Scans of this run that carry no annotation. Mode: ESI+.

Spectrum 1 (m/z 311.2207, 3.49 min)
131.0046	11
149.0112	6
149.0600	12
167.0238	6
167.1054	100
175.0370	5
275.1161	5

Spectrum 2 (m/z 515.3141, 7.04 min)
104.1081	44
146.9816	16
184.0750	7
240.1005	4
313.2752	28
459.2490	100
460.2513	17
478.3277	12
485.7751	5
515.3143	7

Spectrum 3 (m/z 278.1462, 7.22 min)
81.0709	7
97.0290	8
98.9756	7
112.9915	11
116.9858	10
128.0243	7
131.0020	71
134.9968	9
149.0132	100
156.0367	25
158.9972	11
167.0227	39
189.0560	12
191.0224	9

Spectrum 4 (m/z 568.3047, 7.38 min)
135.0686	8
136.0747	16
173.0217	6
335.2619	6
368.2971	8
396.2870	11
414.2977	6
470.3304	23
471.3290	8
488.3337	44
489.3382	14
550.2927	34
551.2921	11
568.3035	100

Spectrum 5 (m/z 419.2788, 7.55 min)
109.0978	6
121.1005	5
155.0120	11
293.1335	5
417.2605	5
419.2783	100

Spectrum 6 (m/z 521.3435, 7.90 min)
184.0757	14
521.3453	100

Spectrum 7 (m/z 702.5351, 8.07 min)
89.0594	55
133.0861	100
177.1118	58
184.0727	47
309.2751	13
459.2812	22
503.3067	60
504.3153	14
644.0013	11
702.5313	14

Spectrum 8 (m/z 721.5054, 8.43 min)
184.0728	15
365.1002	4
577.5194	5
721.5093	100

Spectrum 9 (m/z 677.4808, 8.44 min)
184.0756	12
677.4828	100

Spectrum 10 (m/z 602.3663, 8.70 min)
309.2781	21
310.2795	4
365.1055	6
602.3639	100

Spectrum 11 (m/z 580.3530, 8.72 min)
89.0617	3
309.2802	19
310.2815	4
580.3514	100

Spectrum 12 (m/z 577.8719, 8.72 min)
95.0881	20
99.0442	16
119.0856	24
309.2762	100
310.2845	17

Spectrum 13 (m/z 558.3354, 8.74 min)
309.2804	22
310.2827	4
558.3362	100

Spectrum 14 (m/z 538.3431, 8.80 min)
309.2800	26
310.2829	12
535.8237	4
536.3203	5
536.6246	8
538.3399	100

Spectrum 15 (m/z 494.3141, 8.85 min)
309.2788	44
494.3114	100

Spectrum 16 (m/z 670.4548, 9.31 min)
117.0891	7
175.1384	6
184.0727	7
575.4955	5
622.0277	18
667.3984	8
670.4551	100

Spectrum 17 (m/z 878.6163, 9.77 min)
264.2678	4
272.2562	7
282.2777	9
305.9818	6
451.3766	100
452.3785	30
518.4898	5
536.5058	81
537.5067	36
538.5118	11
554.5168	48
555.5181	24
556.5222	7
577.5220	7

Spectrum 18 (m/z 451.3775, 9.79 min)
451.3765	100

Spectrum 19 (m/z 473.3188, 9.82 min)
249.0686	22
250.0696	7
305.1295	86
306.1341	14
361.1923	100
362.1929	41
417.2530	23
418.2576	6

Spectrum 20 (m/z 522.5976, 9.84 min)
184.0737	11
270.3176	3
520.5827	3
522.5980	100

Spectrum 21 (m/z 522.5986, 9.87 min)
184.0741	13
270.3163	2
381.3297	3
520.5811	4
522.5966	100

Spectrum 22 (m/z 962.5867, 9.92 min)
337.2743	1
338.2754	1
681.3452	5
682.3480	2
683.3627	4
684.3638	1
962.5890	100

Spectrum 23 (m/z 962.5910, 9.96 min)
335.2548	1
337.2756	2
681.3464	7
682.3536	2
683.3637	5
684.3685	2
799.5266	1
962.5884	100

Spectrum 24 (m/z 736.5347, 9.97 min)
175.1328	2
184.0744	49
601.5251	3
736.5333	100

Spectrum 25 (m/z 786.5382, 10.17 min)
184.0742	100
185.0774	9
783.5700	5
786.5372	37

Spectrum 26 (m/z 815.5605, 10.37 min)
99.0805	3
117.0891	4
157.1047	3
184.0735	59
185.0781	3
186.1245	4
447.2906	6
563.3781	3
621.4261	4
679.4536	5
737.5045	4
812.6229	3
813.5630	4
815.5588	100

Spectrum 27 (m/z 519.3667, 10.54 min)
184.0757	51
215.1301	21
237.1113	12
409.3330	34
410.3348	11
431.3148	8
517.3730	24
519.3669	100

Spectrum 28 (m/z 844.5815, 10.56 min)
175.1354	3
186.1238	4
447.2852	2
505.3387	5
563.3760	3
621.4131	3
679.4546	2
737.4985	3
795.5376	2
796.5445	2
842.5660	3
842.6235	2
843.0579	3
844.5788	100

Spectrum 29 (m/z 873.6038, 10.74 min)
117.0923	4
186.1248	4
215.1426	2
447.2971	3
503.3160	2
505.3405	3
563.3808	4
575.4991	3
621.4189	3
623.4317	2
679.4570	4
795.5448	3
853.5877	3
873.6018	100

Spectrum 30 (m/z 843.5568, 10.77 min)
200.1248	3
203.1294	3
417.2494	3
475.2893	4
533.3277	6
591.3643	5
592.3712	3
649.4100	3
707.4620	4
765.4971	3
823.5479	3
841.0668	5
841.5733	4
843.5552	100

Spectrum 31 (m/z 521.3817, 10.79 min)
99.0800	8
184.0739	23
248.2381	10
270.3194	17
271.1909	16
293.1754	15
299.2244	12
327.2602	11
381.3289	8
383.3138	27
384.3226	15
405.3015	13
519.3541	12
521.3815	100

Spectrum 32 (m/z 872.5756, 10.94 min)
87.0450	3
341.1956	3
417.2475	7
418.2453	3
475.2916	3
533.3290	5
649.4111	6
707.4635	3
765.4943	5
766.4988	3
823.5332	4
870.1075	3
870.5990	5
872.5765	100

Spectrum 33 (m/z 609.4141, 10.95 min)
236.2371	17
237.2378	8
250.2551	15
254.2491	7
264.2661	4
271.1911	4
280.2667	5
282.3014	4
407.3180	5
409.7751	4
447.2969	5
590.5851	6
607.4029	4
609.4116	100

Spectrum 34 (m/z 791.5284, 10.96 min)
120.9687	2
164.0093	4
184.0737	11
337.2724	2
511.2899	4
512.2883	2
535.2883	10
536.2891	2
615.4993	3
616.5071	2
649.5164	5
747.4925	3
789.5527	9
791.5271	100

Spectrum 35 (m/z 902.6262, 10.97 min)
117.0903	4
175.1309	3
186.1246	4
389.2479	2
447.2910	3
505.3354	4
563.3721	4
621.4156	3
679.4591	3
737.4920	4
738.4892	2
795.5339	3
853.5879	4
902.6221	100

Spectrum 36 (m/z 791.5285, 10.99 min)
164.0073	6
184.0742	47
511.2829	6
513.2977	5
535.2912	12
536.2905	6
615.4976	5
627.5428	7
649.5140	14
650.5192	7
747.4990	9
788.6140	6
789.5493	20
791.5255	100

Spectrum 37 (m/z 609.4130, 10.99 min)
236.2411	3
250.2541	7
271.1926	3
310.3105	3
389.2527	5
438.2924	3
438.7869	3
447.2943	4
609.4131	100

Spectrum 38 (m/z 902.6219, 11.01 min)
157.1048	3
175.1349	3
186.1243	4
215.1454	5
389.2489	3
447.2890	3
562.5540	3
563.3809	3
577.5224	6
601.5230	3
621.4153	6
679.4681	3
737.4987	4
902.6210	100

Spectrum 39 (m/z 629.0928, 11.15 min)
327.2538	8
351.2248	3
355.2864	11
381.2972	4
408.2618	3
409.2628	3
438.2794	6
447.2910	7
487.3125	3
521.4625	4
621.4189	5
627.5236	3
629.0950	100

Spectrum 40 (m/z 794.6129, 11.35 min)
184.0730	3
794.6111	100

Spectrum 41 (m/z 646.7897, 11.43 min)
117.0926	55
157.1225	49
186.1261	55
351.2255	56
380.2481	94
389.2522	96
409.2627	89
438.2872	53
496.8332	54
505.3396	49
525.3456	51
554.3807	56
563.3748	100
621.4173	81

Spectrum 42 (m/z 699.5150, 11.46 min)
291.1896	11
293.2138	5
317.2146	5
319.2226	3
409.3222	6
417.2583	5
471.3012	3
561.4430	6
611.4617	5
696.8016	6
697.1302	5
699.5173	100

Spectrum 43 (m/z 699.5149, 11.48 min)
291.1936	12
317.2110	10
383.3173	8
443.2829	7
561.4390	5
611.4638	11
612.4676	4
696.8088	6
697.1330	8
697.4836	13
697.8157	6
699.5170	100

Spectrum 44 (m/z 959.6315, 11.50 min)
157.1272	4
200.1220	4
417.2418	3
533.3301	4
592.3714	4
621.4230	4
649.4023	4
679.4619	5
707.4565	7
957.1685	7
957.6677	3
959.6404	100

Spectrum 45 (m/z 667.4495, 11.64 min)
175.1350	3
313.2009	3
380.2408	3
383.3428	3
397.2962	4
438.2961	3
447.2914	3
481.3130	3
496.3252	4
533.3253	3
563.3774	3
565.4705	3
651.7632	5
667.4482	100

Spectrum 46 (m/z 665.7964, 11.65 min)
117.0939	76
380.2530	65
383.3197	72
429.2759	66
438.2912	100
452.8050	64
496.3290	74
510.3120	65
510.8358	77
565.4846	65
621.4167	91
662.7492	65
663.4672	72
663.7778	65

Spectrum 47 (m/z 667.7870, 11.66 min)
87.0438	3
117.0913	3
186.1253	4
271.2268	3
381.3012	3
383.3182	7
397.2936	6
438.2866	3
467.3011	3
496.3276	3
565.4767	4
621.4191	4
651.7706	4
667.7880	100

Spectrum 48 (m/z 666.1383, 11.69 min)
233.1775	78
351.2259	70
380.2437	99
409.2676	82
438.2892	64
467.3138	71
467.8065	61
475.2872	80
505.3391	100
525.3506	76
563.3747	76
621.4119	67
651.4346	99
663.4556	66

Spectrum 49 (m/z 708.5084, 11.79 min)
439.2041	8
495.2659	60
496.2703	23
551.3301	84
552.3353	38
553.3353	7
607.3922	100
608.3955	46
609.4008	7
663.4540	97
664.4584	38
665.4655	11

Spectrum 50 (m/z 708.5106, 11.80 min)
439.2046	11
495.2664	67
496.2698	24
497.2782	4
551.3292	94
552.3326	33
553.3349	7
607.3909	100
608.3958	47
609.3997	8
663.4541	93
664.4575	48
665.4591	12

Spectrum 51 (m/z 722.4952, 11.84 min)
495.2671	7
551.3290	10
552.3318	5
607.3919	11
608.3916	5
663.4504	7
664.4584	4
685.4368	100
686.4413	29

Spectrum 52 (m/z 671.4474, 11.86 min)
299.2195	7
603.4597	100
604.4663	43
605.4647	10
667.7892	20
668.1304	19
668.4028	7
668.4608	13
669.2966	5
669.4363	7

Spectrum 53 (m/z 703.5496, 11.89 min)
293.2105	5
319.2263	11
321.2403	4
383.3166	8
445.2908	4
447.3037	7
613.4807	5
615.4873	4
701.5320	98
703.5482	100

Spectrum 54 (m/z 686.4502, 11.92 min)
175.1358	7
423.2684	4
447.3037	4
467.3100	5
481.3036	4
510.3342	6
601.4742	5
603.4031	4
629.4728	5
670.7779	6
679.4604	4
683.4309	5
684.4438	5
686.4472	100

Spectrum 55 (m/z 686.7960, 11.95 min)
200.1205	3
409.2677	3
438.2915	4
467.3102	3
467.8140	3
495.3307	3
496.3199	3
496.8286	3
510.3252	2
554.3665	3
601.4922	2
629.4749	4
679.4622	4
686.8003	100

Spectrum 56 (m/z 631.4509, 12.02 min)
90.9775	6
563.4661	100
564.4691	29
565.4824	5
629.0847	4
629.4776	20

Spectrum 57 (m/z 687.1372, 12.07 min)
117.0910	3
186.1229	3
380.2437	3
409.2708	3
438.2908	3
447.2925	3
467.3117	3
496.3355	3
615.4969	4
616.5023	3
617.4772	4
621.4155	3
685.4312	25
687.1329	100

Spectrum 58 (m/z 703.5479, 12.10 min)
293.2126	7
319.2245	6
321.2415	10
322.2497	3
383.3239	4
384.3178	2
417.2433	3
475.3362	6
476.3427	2
587.4696	4
588.4726	4
613.4793	3
701.5350	42
703.5496	100

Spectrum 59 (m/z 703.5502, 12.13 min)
293.2099	13
321.2401	7
322.2538	3
383.3161	5
394.7407	3
447.3114	8
475.2853	3
475.3349	3
510.3260	2
587.4625	6
588.4635	3
615.4919	4
701.5334	14
703.5470	100

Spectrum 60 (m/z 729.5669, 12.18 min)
184.0741	10
293.2082	17
294.2091	4
317.2086	5
321.2396	4
437.3593	3
447.3072	7
641.5165	4
685.4314	8
686.4419	7
727.4611	5
727.5489	20
727.9686	5
729.5662	100

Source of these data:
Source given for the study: food metagenome
Acquired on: maXis
Sample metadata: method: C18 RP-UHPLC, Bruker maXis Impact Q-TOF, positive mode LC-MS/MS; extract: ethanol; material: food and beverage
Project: Global Foodomics dataset 3500
MassIVE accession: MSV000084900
